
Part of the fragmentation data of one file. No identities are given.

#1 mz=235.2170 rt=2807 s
235.2171   100%

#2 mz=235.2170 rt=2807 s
105.0689   1%
107.0869   1%
108.0807   1%
109.0886   1%
110.0965   3%
120.0813   1%
122.0964   2%
124.1125   2%
134.0964   3%
134.1048   1%
135.1053   1%
136.1124   1%
138.1285   1%
146.0968   1%
148.1123   1%
150.1279   3%
150.1371   1%
152.1430   4%
164.1432   1%
190.1597   1%
192.1724   1%
192.1762   1%
233.2022   11%
235.2172   100%
